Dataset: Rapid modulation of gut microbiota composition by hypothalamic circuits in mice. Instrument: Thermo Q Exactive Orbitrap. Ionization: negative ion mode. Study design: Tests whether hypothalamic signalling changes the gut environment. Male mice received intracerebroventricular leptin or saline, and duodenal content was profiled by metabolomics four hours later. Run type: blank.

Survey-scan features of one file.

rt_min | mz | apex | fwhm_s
31.45 | 177.042 | 2.5e4 | 61
31.45 | 87.004 | 2.3e4 | 36
31.45 | 139.931 | 2.1e4 | 48
31.50 | 61.990 | 4.6e4 | 26
31.50 | 390.855 | 2.3e4 | 16
31.50 | 227.951 | 2.2e4 | 52
31.56 | 112.992 | 5.9e4 | 26
31.56 | 229.016 | 2.7e4 | 45
31.56 | 162.844 | 2.3e4 | 32
31.56 | 419.011 | 2.3e4 | 29
31.56 | 137.906 | 2.0e4 | 26
31.56 | 180.034 | 2.0e4 | 42
31.56 | 148.017 | 1.6e4 | 26
31.61 | 137.000 | 6.3e4 | 42
31.61 | 155.011 | 3.1e4 | 68
31.66 | 187.062 | 2.9e4 | 100
31.66 | 350.126 | 2.8e4 | 58
31.66 | 246.927 | 2.7e4 | 23
31.66 | 90.010 | 2.7e4 | 45
31.66 | 356.942 | 2.6e4 | 35
31.66 | 147.016 | 2.4e4 | 35
31.66 | 144.047 | 2.1e4 | 29
31.66 | 146.919 | 2.1e4 | 39
31.66 | 262.937 | 1.9e4 | 32
31.72 | 141.032 | 3.6e4 | 187
31.72 | 156.032 | 2.5e4 | 48
31.77 | 322.839 | 2.2e4 | 39
31.77 | 162.946 | 1.7e4 | 29
31.82 | 131.011 | 3.6e4 | 58
31.82 | 141.869 | 2.5e4 | 58
31.88 | 91.028 | 1.5e5 | 65
31.88 | 90.982 | 1.0e5 | 26
31.88 | 113.026 | 2.6e4 | 26
31.88 | 177.914 | 2.3e4 | 42
31.88 | 204.932 | 2.2e4 | 55
31.93 | 183.005 | 1.4e5 | 32
31.93 | 92.011 | 4.2e4 | 42
31.93 | 298.156 | 3.3e4 | 90
31.93 | 119.987 | 3.2e4 | 90
31.93 | 158.992 | 2.6e4 | 129
31.93 | 201.125 | 2.4e4 | 26
31.93 | 124.042 | 2.4e4 | 39
31.93 | 164.073 | 2.3e4 | 45
31.93 | 229.938 | 2.0e4 | 26
31.99 | 185.896 | 3.8e4 | 26
31.99 | 419.010 | 2.3e4 | 26
31.99 | 135.896 | 2.0e4 | 90
32.04 | 137.000 | 7.1e4 | 32
32.04 | 190.929 | 2.6e4 | 35
32.04 | 348.869 | 2.1e4 | 42
32.04 | 450.286 | 1.4e4 | 23
32.09 | 90.981 | 1.1e5 | 23
32.15 | 171.079 | 2.6e4 | 42
32.15 | 129.938 | 2.6e4 | 32
32.15 | 163.841 | 2.2e4 | 45
32.15 | 267.021 | 2.1e4 | 39
32.15 | 193.979 | 2.1e4 | 32
32.20 | 132.022 | 2.9e4 | 39
32.20 | 252.942 | 2.2e4 | 26
32.20 | 316.911 | 2.1e4 | 65
32.25 | 128.996 | 2.6e4 | 94
32.25 | 157.052 | 2.5e4 | 84
32.25 | 225.954 | 2.1e4 | 35
32.25 | 213.938 | 2.0e4 | 29
32.31 | 307.873 | 2.5e4 | 48
32.31 | 211.037 | 2.4e4 | 23
32.36 | 112.983 | 5.3e4 | 23
32.36 | 168.031 | 2.8e4 | 71
32.36 | 363.835 | 2.3e4 | 116
32.36 | 98.026 | 1.8e4 | 19
32.42 | 146.029 | 2.2e4 | 23
32.42 | 146.012 | 1.9e4 | 19
32.42 | 403.307 | 1.6e4 | 23
32.47 | 127.041 | 1.7e4 | 26
32.47 | 120.929 | 1.7e4 | 19
32.52 | 127.005 | 2.7e4 | 23
32.58 | 157.873 | 3.4e4 | 116
32.63 | 132.987 | 2.4e4 | 29
32.69 | 109.017 | 2.7e4 | 74
